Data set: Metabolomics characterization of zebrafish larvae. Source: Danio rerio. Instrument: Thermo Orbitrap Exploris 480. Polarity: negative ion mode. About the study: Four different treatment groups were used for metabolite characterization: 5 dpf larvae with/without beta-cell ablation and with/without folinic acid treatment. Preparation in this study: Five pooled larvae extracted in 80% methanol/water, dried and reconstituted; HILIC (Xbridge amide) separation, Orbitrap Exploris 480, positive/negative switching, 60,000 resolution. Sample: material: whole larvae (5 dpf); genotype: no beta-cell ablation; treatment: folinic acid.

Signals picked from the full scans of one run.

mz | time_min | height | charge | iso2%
88.004 | 4.26 | 4.3e5 | - | -
165.041 | 4.26 | 3.0e5 | - | -
201.040 | 4.26 | 2.1e5 | 1 | -
159.030 | 4.26 | 1.3e5 | - | -
105.038 | 4.26 | 1.1e5 | - | -
137.986 | 4.26 | 9.6e4 | - | -
102.957 | 4.26 | 6.3e4 | - | -
247.046 | 4.26 | 5.9e4 | - | -
99.009 | 4.29 | 4.0e5 | - | -
201.113 | 4.29 | 3.5e5 | - | -
313.079 | 4.29 | 9.9e4 | 1 | -
514.324 | 4.31 | 5.8e4 | - | -
103.015 | 4.33 | 1.1e5 | - | -
187.061 | 4.33 | 7.6e4 | - | -
201.027 | 4.34 | 1.5e5 | - | -
115.015 | 4.36 | 8.1e4 | - | -
158.021 | 4.36 | 7.8e4 | - | -
389.055 | 4.36 | 7.2e4 | - | -
171.030 | 4.37 | 1.0e5 | - | -
174.964 | 4.37 | 7.8e4 | - | -
231.069 | 4.38 | 5.3e4 | - | -
135.971 | 4.40 | 5.5e4 | - | -
116.929 | 4.41 | 6.0e5 | - | -
420.098 | 4.41 | 2.7e5 | 1 | -
88.004 | 4.42 | 4.5e5 | - | -
235.060 | 4.42 | 4.4e5 | - | -
297.059 | 4.42 | 4.1e5 | - | -
283.264 | 4.42 | 3.5e5 | 1 | -
362.072 | 4.42 | 3.0e5 | - | -
187.024 | 4.42 | 2.9e5 | - | -
159.939 | 4.42 | 2.7e5 | - | -
272.037 | 4.42 | 2.6e5 | - | -
186.031 | 4.42 | 2.4e5 | - | -
106.041 | 4.42 | 2.3e5 | - | -
352.043 | 4.42 | 2.1e5 | - | -
153.992 | 4.42 | 2.1e5 | - | -
191.108 | 4.42 | 1.7e5 | 1 | -
115.004 | 4.42 | 1.6e5 | - | -
73.522 | 4.42 | 1.2e5 | - | -
103.015 | 4.42 | 1.1e5 | - | -
243.034 | 4.42 | 1.1e5 | - | -
221.039 | 4.42 | 1.1e5 | - | -
280.031 | 4.42 | 1.1e5 | - | -
611.158 | 4.42 | 9.7e4 | - | -
480.120 | 4.42 | 9.5e4 | - | -
149.995 | 4.42 | 9.1e4 | - | -
244.046 | 4.42 | 8.9e4 | - | -
376.087 | 4.42 | 8.5e4 | - | -
298.042 | 4.42 | 8.1e4 | - | -
810.508 | 4.42 | 8.0e4 | - | -
188.952 | 4.42 | 8.0e4 | - | -
333.989 | 4.42 | 7.4e4 | - | -
354.040 | 4.42 | 6.7e4 | - | -
292.022 | 4.42 | 6.6e4 | - | -
420.080 | 4.42 | 6.4e4 | - | -
405.104 | 4.42 | 6.3e4 | - | -
100.961 | 4.42 | 5.3e4 | - | -
99.009 | 4.43 | 5.6e5 | - | -
119.035 | 4.43 | 1.1e5 | - | -
635.195 | 4.43 | 8.0e4 | 1 | -
141.017 | 4.43 | 5.8e4 | - | -
122.976 | 4.43 | 5.6e4 | - | -
172.958 | 4.45 | 3.4e5 | - | -
294.062 | 4.45 | 3.3e5 | - | -
294.067 | 4.45 | 1.8e5 | - | -
357.080 | 4.45 | 1.2e5 | - | -
271.043 | 4.45 | 7.2e4 | - | -
588.169 | 4.45 | 6.2e4 | - | -
207.040 | 4.45 | 6.0e4 | - | -
294.113 | 4.46 | 1.2e5 | - | -
302.051 | 4.46 | 5.9e4 | - | -
202.091 | 4.46 | 5.3e4 | - | -
161.936 | 4.47 | 1.5e5 | - | -
215.073 | 4.47 | 7.4e4 | - | -
178.037 | 4.49 | 7.2e4 | - | -
862.560 | 4.51 | 6.2e4 | - | -
226.013 | 4.51 | 5.8e4 | - | -
197.046 | 4.51 | 5.3e4 | - | -
294.102 | 4.52 | 2.6e5 | - | -
845.545 | 4.52 | 2.4e5 | 1 | -
208.986 | 4.52 | 2.2e5 | - | -
836.515 | 4.52 | 1.7e5 | - | -
591.181 | 4.52 | 8.2e4 | - | -
819.529 | 4.52 | 7.8e4 | - | -
222.063 | 4.52 | 7.4e4 | - | -
760.492 | 4.52 | 6.8e4 | - | -
761.495 | 4.52 | 5.9e4 | - | -
230.998 | 4.52 | 5.5e4 | - | -
849.547 | 4.53 | 7.3e4 | - | -
564.344 | 4.53 | 7.0e4 | - | -
266.015 | 4.53 | 6.7e4 | - | -
116.929 | 4.54 | 4.7e5 | - | -
117.056 | 4.54 | 1.4e5 | - | -
122.025 | 4.54 | 1.1e5 | - | -
103.015 | 4.54 | 1.1e5 | - | -
117.019 | 4.54 | 8.2e4 | - | -
338.074 | 4.54 | 5.6e4 | - | -
190.949 | 4.54 | 5.3e4 | - | -
104.025 | 4.55 | 3.6e5 | - | -
408.079 | 4.57 | 5.4e4 | - | -
